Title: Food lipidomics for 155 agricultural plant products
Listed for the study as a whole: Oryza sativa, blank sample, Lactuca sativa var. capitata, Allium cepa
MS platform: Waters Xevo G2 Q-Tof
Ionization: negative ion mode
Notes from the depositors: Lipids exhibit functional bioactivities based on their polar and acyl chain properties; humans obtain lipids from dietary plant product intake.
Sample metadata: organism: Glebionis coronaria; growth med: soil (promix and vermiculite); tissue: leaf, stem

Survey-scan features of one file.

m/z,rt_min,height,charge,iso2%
764.463,3.26,4.7e2,-,-
789.460,3.26,3.2e2,-,-
137.011,3.26,2.7e2,-,-
150.066,3.26,3.5e2,-,-
671.464,3.27,4.5e2,-,-
144.881,3.27,2.4e2,-,-
633.425,3.31,3.7e2,-,-
980.563,3.31,2.6e2,-,-
136.054,3.31,2.4e2,-,-
759.490,3.31,2.3e2,-,-
818.559,3.32,4.1e2,-,-
109.042,3.34,5.2e2,-,-
158.975,3.34,4.0e2,-,-
826.547,3.34,2.8e2,-,-
912.594,3.34,2.2e2,-,-
221.841,3.34,2.0e2,-,-
673.463,3.34,1.5e2,-,-
182.838,3.34,1.5e2,-,-
672.463,3.34,1.9e2,-,-
695.467,3.35,5.9e2,1,-
800.538,3.35,2.5e2,-,-
848.576,3.35,2.0e2,-,-
979.551,3.36,2.6e2,-,-
485.275,3.38,2.1e2,-,-
180.838,3.39,5.2e2,-,-
907.486,3.39,3.6e2,-,-
727.456,3.40,6.0e2,-,-
837.501,3.40,3.5e2,-,-
638.431,3.42,2.7e2,-,-
106.042,3.42,1.9e2,-,-
671.464,3.43,5.8e2,-,-
946.520,3.43,4.2e2,-,-
958.570,3.43,1.8e2,-,-
144.879,3.43,1.7e2,-,-
136.049,3.44,6.7e2,-,-
158.979,3.44,2.1e2,-,-
669.453,3.44,2.0e2,-,-
693.451,3.46,5.1e2,-,-
868.513,3.46,2.9e2,-,-
322.719,3.46,1.9e2,-,-
973.548,3.47,3.8e2,-,-
1557.023,3.50,4.4e2,-,-
972.541,3.50,3.8e2,-,-
1000.572,3.50,3.2e2,-,-
1025.586,3.50,2.8e2,-,-
1481.965,3.53,2.6e2,-,-
1586.994,3.53,1.7e2,-,-
322.714,3.60,2.1e2,-,-
768.513,3.67,2.8e2,-,-
142.882,3.67,2.5e2,-,-
710.478,3.71,5.1e2,-,-
846.537,3.73,1.9e2,-,-
1483.010,3.79,3.5e2,-,-
807.526,3.79,2.0e2,-,-
765.531,3.82,3.6e2,-,-
698.491,3.82,2.6e2,-,-
672.466,3.86,2.1e2,-,-
786.512,3.89,5.0e2,-,-
771.538,3.89,2.1e2,-,-
1466.003,3.89,1.8e2,-,-
724.504,3.92,6.2e2,-,-
322.715,3.92,1.6e2,-,-
1468.039,3.95,2.8e2,-,-
1464.048,3.97,6.5e2,-,-
1500.059,3.97,5.3e2,-,-
1598.078,3.97,5.0e2,-,-
840.574,3.97,4.9e2,1,-
1582.107,3.97,3.4e2,-,-
1503.068,3.97,1.6e2,-,-
1478.033,4.00,4.1e2,-,-
142.880,4.00,1.8e2,-,-
978.604,4.10,3.5e2,-,-
659.474,4.10,2.4e2,-,-
853.580,4.11,3.5e2,-,-
764.535,4.12,3.8e2,-,-
789.534,4.12,3.4e2,-,-
790.505,4.12,2.9e2,-,-
794.542,4.12,2.5e2,-,-
744.524,4.12,2.5e2,-,-
751.529,4.14,5.3e2,-,-
1438.023,4.14,1.5e2,-,-
811.558,4.16,4.7e2,-,-
745.486,4.16,4.3e2,-,-
725.515,4.16,2.1e2,-,-
787.529,4.18,5.8e2,-,-
661.478,4.18,2.6e2,-,-
693.461,4.18,1.6e2,-,-
1581.109,4.20,6.6e2,-,-
279.232,4.20,5.6e2,-,-
951.517,4.20,2.4e2,-,-
1585.149,4.20,2.2e2,-,-
807.549,4.20,2.0e2,-,-
950.495,4.22,5.2e2,-,-
1587.148,4.24,3.8e2,-,-
747.508,4.24,2.6e2,-,-
1466.048,4.24,2.3e2,-,-
832.562,4.24,1.5e2,-,-
600.523,4.26,1.6e2,-,-
728.531,4.26,1.4e2,-,-
1498.094,4.29,6.6e2,1,-
818.570,4.29,4.7e2,-,-
142.882,4.29,2.8e2,-,-
844.583,4.29,2.6e2,-,-
896.583,4.29,1.7e2,-,-
918.611,4.31,3.2e2,-,-
832.591,4.31,2.0e2,-,-
748.520,4.31,2.0e2,-,-
1524.083,4.31,1.5e2,-,-
812.552,4.32,3.4e2,-,-
831.568,4.33,5.5e2,-,-
845.563,4.33,5.2e2,-,-
833.506,4.33,3.6e2,-,-
820.551,4.33,3.5e2,-,-
786.532,4.33,2.3e2,-,-
136.050,4.33,2.2e2,-,-
768.548,4.35,6.5e2,-,-
854.597,4.35,6.3e2,-,-
854.514,4.35,3.6e2,-,-
695.467,4.35,2.8e2,-,-
794.543,4.35,2.0e2,-,-
896.569,4.35,1.8e2,-,-
1525.084,4.36,2.5e2,-,-
878.554,4.36,1.9e2,-,-
753.546,4.38,6.3e2,-,-
914.530,4.38,3.4e2,-,-
1558.133,4.38,2.3e2,1,-
100.932,4.38,2.3e2,-,-
850.598,4.38,2.1e2,-,-
485.282,4.38,1.8e2,-,-
729.519,4.40,6.6e2,-,-
855.593,4.40,5.9e2,-,-
158.975,4.41,4.5e2,-,-
979.599,4.41,3.8e2,-,-
818.602,4.41,3.1e2,-,-
913.539,4.41,2.5e2,-,-
993.520,4.43,4.9e2,-,-
1020.527,4.43,4.8e2,-,-
975.525,4.43,3.5e2,-,-
1035.556,4.43,3.2e2,-,-
1043.528,4.43,1.5e2,-,-
1018.546,4.44,3.2e2,-,-
1000.519,4.46,2.8e2,-,-
1051.423,4.46,1.6e2,-,-
1068.501,4.47,4.9e2,-,-
1093.383,4.47,4.4e2,-,-
1097.383,4.47,3.3e2,-,-
1017.536,4.49,4.9e2,-,-
1386.946,4.49,2.4e2,-,-
1025.537,4.49,2.2e2,-,-
998.536,4.50,5.4e2,-,-
829.594,4.50,4.1e2,-,-
1019.504,4.50,3.4e2,-,-
221.848,4.50,3.0e2,-,-
982.516,4.50,2.4e2,-,-
199.808,4.50,1.4e2,-,-
993.536,4.52,5.6e2,1,-
971.524,4.52,5.3e2,1,-
1005.483,4.52,4.1e2,-,-
1013.531,4.52,4.0e2,-,-
714.514,4.52,3.7e2,-,-
1047.536,4.52,2.2e2,-,-
144.880,4.53,3.7e2,-,-
669.446,4.53,1.6e2,-,-
877.524,4.53,1.4e2,-,-
812.541,4.55,3.2e2,-,-
324.712,4.55,1.5e2,-,-
1028.528,4.56,5.1e2,1,-
695.459,4.56,4.9e2,-,-
136.051,4.56,1.9e2,-,-
961.567,4.58,4.0e2,-,-
898.591,4.58,2.6e2,-,-
800.532,4.58,2.2e2,-,-
1015.535,4.58,6.1e2,-,-
457.371,4.60,5.8e2,-,-
134.035,4.60,3.2e2,-,-
1050.561,4.60,3.0e2,-,-
899.582,4.60,2.4e2,-,-
800.618,4.60,2.4e2,-,-
852.594,4.60,2.2e2,-,-
807.586,4.60,2.2e2,-,-
142.878,4.60,2.0e2,-,-
1591.169,4.60,2.0e2,-,-
822.541,4.60,1.7e2,-,-
106.038,4.60,1.4e2,-,-
685.469,4.62,4.1e2,-,-
863.614,4.62,2.4e2,-,-
772.567,4.62,1.5e2,-,-
671.469,4.63,5.8e2,-,-
694.454,4.63,5.4e2,-,-
847.577,4.63,6.6e2,-,-
882.550,4.63,4.7e2,-,-
100.932,4.63,2.2e2,-,-
868.618,4.63,1.6e2,-,-
829.578,4.65,4.2e2,-,-
824.546,4.65,3.5e2,-,-
1050.534,4.65,2.0e2,-,-
758.504,4.65,1.8e2,-,-
793.543,4.66,4.6e2,-,-
794.545,4.66,4.1e2,-,-
883.556,4.66,3.3e2,-,-
158.976,4.66,3.2e2,-,-
425.401,4.66,3.1e2,-,-
833.520,4.66,2.3e2,-,-
426.404,4.66,1.6e2,-,-
933.508,4.67,5.4e2,-,-
598.522,4.67,3.6e2,-,-
870.610,4.68,1.4e2,-,-
687.543,4.69,2.5e2,-,-
144.875,4.69,1.8e2,-,-
840.577,4.69,1.7e2,-,-
1002.540,4.72,5.1e2,-,-
1022.521,4.72,4.9e2,-,-
1018.533,4.72,2.3e2,-,-
1095.377,4.72,1.9e2,-,-
1020.524,4.73,5.6e2,-,-
517.425,4.73,3.5e2,-,-
195.812,4.73,2.8e2,-,-
1015.532,4.75,5.8e2,-,-
1001.535,4.75,4.6e2,-,-
1409.930,4.75,3.1e2,-,-
952.669,4.75,3.1e2,-,-
1024.530,4.75,2.7e2,-,-
1038.564,4.76,3.0e2,-,-
694.463,4.77,2.0e2,-,-
440.423,4.78,5.2e2,-,-
1019.528,4.78,4.5e2,-,-
996.509,4.78,3.6e2,-,-
817.642,4.78,1.9e2,-,-
998.513,4.79,6.6e2,-,-
994.497,4.79,6.5e2,-,-
502.399,4.79,2.1e2,-,-
100.934,4.81,2.8e2,-,-
742.552,4.81,2.7e2,-,-
982.538,4.81,1.8e2,-,-
714.503,4.81,1.4e2,-,-
880.632,4.83,5.4e2,-,-
976.627,4.83,4.5e2,-,-
1020.501,4.83,3.2e2,-,-
924.687,4.86,2.6e2,-,-
930.670,4.86,2.1e2,-,-
820.555,4.86,1.6e2,-,-
932.669,4.86,1.5e2,-,-
1002.660,4.87,3.4e2,-,-
954.642,4.87,3.3e2,-,-
842.594,4.87,2.2e2,-,-
697.482,4.88,3.5e2,-,-
669.449,4.88,3.1e2,-,-
744.556,4.88,2.5e2,-,-
819.567,4.88,2.3e2,-,-
817.566,4.89,2.6e2,-,-
142.883,4.89,2.4e2,-,-
854.614,4.89,1.9e2,-,-
806.591,4.89,1.4e2,-,-
669.440,4.90,4.2e2,-,-
969.538,4.90,2.7e2,-,-
821.573,4.90,1.7e2,-,-
694.472,4.91,4.1e2,-,-
672.467,4.91,3.5e2,-,-
812.539,4.91,3.0e2,-,-
840.569,4.91,2.8e2,-,-
825.552,4.91,2.6e2,-,-
792.534,4.91,2.3e2,-,-
846.653,4.91,2.2e2,-,-
818.591,4.91,2.1e2,-,-
988.516,4.91,3.1e2,-,-
818.535,4.91,2.9e2,-,-
1049.481,4.91,2.4e2,1,-
857.601,4.91,1.9e2,-,-
938.664,4.91,6.3e2,-,-
451.358,4.91,4.5e2,-,-
199.805,4.91,2.1e2,-,-
794.546,4.91,1.9e2,-,-
862.634,4.92,5.5e2,-,-
805.584,4.92,3.7e2,-,-
835.629,4.92,3.6e2,-,-
824.553,4.92,3.2e2,-,-
829.594,4.93,3.7e2,-,-
988.487,4.93,2.9e2,-,-
888.657,4.93,2.7e2,-,-
106.041,4.93,2.2e2,-,-
969.521,4.95,6.2e2,-,-
671.476,4.95,5.5e2,-,-
696.475,4.95,3.8e2,-,-
382.375,4.95,3.1e2,-,-
917.546,4.95,2.3e2,-,-
654.568,4.95,2.3e2,-,-
995.540,4.95,2.2e2,-,-
896.599,4.95,1.8e2,-,-
199.806,4.95,1.5e2,-,-
508.444,4.95,1.5e2,-,-
197.808,4.95,5.6e2,-,-
914.668,4.95,2.8e2,-,-
947.589,4.95,1.5e2,-,-
834.619,4.95,6.6e2,-,-
195.809,4.95,3.5e2,-,-
862.654,4.95,1.8e2,-,-
833.612,4.96,6.6e2,-,-
595.450,4.96,3.5e2,-,-
884.596,4.96,2.5e2,-,-
825.564,4.96,2.1e2,-,-
888.671,4.96,1.9e2,-,-
219.848,4.96,1.8e2,-,-
974.716,4.96,6.2e2,1,-
822.575,4.96,4.1e2,-,-
669.457,4.96,2.6e2,-,-
767.544,4.96,1.9e2,-,-
808.564,4.96,1.9e2,-,-
989.513,4.96,1.7e2,-,-
826.557,4.97,5.0e2,-,-
158.975,4.97,4.7e2,-,-
534.463,4.97,2.1e2,-,-
829.582,4.98,4.6e2,-,-
954.509,4.98,4.5e2,-,-
672.463,4.98,3.3e2,-,-
854.573,4.98,1.6e2,-,-
942.478,4.99,1.4e2,-,-
999.519,5.00,3.9e2,-,-
113.001,5.00,2.6e2,-,-
710.586,5.01,3.2e2,-,-
840.571,5.02,4.9e2,-,-
144.881,5.02,2.9e2,-,-
1011.532,5.02,2.6e2,-,-
1001.549,5.02,2.6e2,-,-
670.463,5.02,2.4e2,-,-
100.934,5.03,5.4e2,-,-
669.445,5.03,2.9e2,-,-
719.514,5.03,2.7e2,-,-
485.286,5.03,1.6e2,-,-
918.675,5.03,6.2e2,-,-
800.547,5.03,2.6e2,-,-
782.586,5.03,2.5e2,-,-
854.522,5.03,2.0e2,-,-
942.639,5.04,4.0e2,-,-
912.698,5.04,2.8e2,-,-
663.396,5.05,4.6e2,-,-
1006.490,5.05,2.0e2,-,-
320.716,5.05,1.9e2,-,-
984.529,5.05,1.4e2,-,-
972.528,5.06,6.2e2,-,-
945.509,5.06,4.0e2,-,-
602.380,5.06,3.0e2,-,-
902.690,5.06,2.6e2,-,-
942.692,5.06,2.2e2,-,-
797.597,5.06,2.1e2,-,-
664.396,5.07,4.7e2,-,-
804.570,5.07,4.4e2,-,-
1412.945,5.07,3.4e2,-,-
322.715,5.07,2.7e2,-,-
142.881,5.07,2.2e2,-,-
843.596,5.07,1.9e2,-,-
666.252,5.07,1.9e2,-,-
1274.993,5.07,1.8e2,-,-
1022.517,5.07,1.6e2,-,-
637.499,5.08,2.4e2,-,-
1007.547,5.08,1.8e2,-,-
997.538,5.09,4.9e2,-,-
836.615,5.09,4.5e2,-,-
831.608,5.09,3.0e2,-,-
694.455,5.09,2.6e2,-,-
587.433,5.09,2.5e2,-,-
993.562,5.09,2.0e2,-,-
981.514,5.10,3.8e2,-,-
983.545,5.10,3.0e2,-,-
1011.544,5.10,2.9e2,-,-
988.488,5.10,2.3e2,-,-
862.636,5.11,5.2e2,-,-
1013.546,5.11,1.4e2,-,-
835.621,5.12,4.5e2,-,-
824.541,5.12,4.4e2,-,-
1021.492,5.12,3.2e2,-,-
846.641,5.12,2.6e2,-,-
855.601,5.12,2.1e2,-,-
917.650,5.12,2.0e2,-,-
826.556,5.12,5.0e2,-,-
896.630,5.12,4.0e2,-,-
144.883,5.12,3.0e2,-,-
986.509,5.12,2.7e2,-,-
837.635,5.12,1.8e2,-,-
845.666,5.13,5.1e2,-,-
599.534,5.13,4.8e2,-,-
858.622,5.13,4.6e2,-,-
860.650,5.13,3.4e2,-,-
829.596,5.13,3.0e2,-,-
871.673,5.13,2.6e2,-,-
859.611,5.13,2.3e2,-,-
854.583,5.13,4.1e2,-,-
826.573,5.13,3.2e2,-,-
804.572,5.13,3.2e2,-,-
1002.561,5.13,1.4e2,-,-
534.455,5.14,4.4e2,-,-
833.614,5.14,3.5e2,-,-
800.557,5.14,2.7e2,-,-
827.560,5.14,2.6e2,-,-
888.660,5.14,2.4e2,-,-
182.840,5.14,2.3e2,-,-
627.476,5.14,2.2e2,-,-
897.636,5.14,1.9e2,-,-
802.578,5.14,6.3e2,-,-
794.553,5.14,3.6e2,-,-
693.450,5.15,4.9e2,1,-
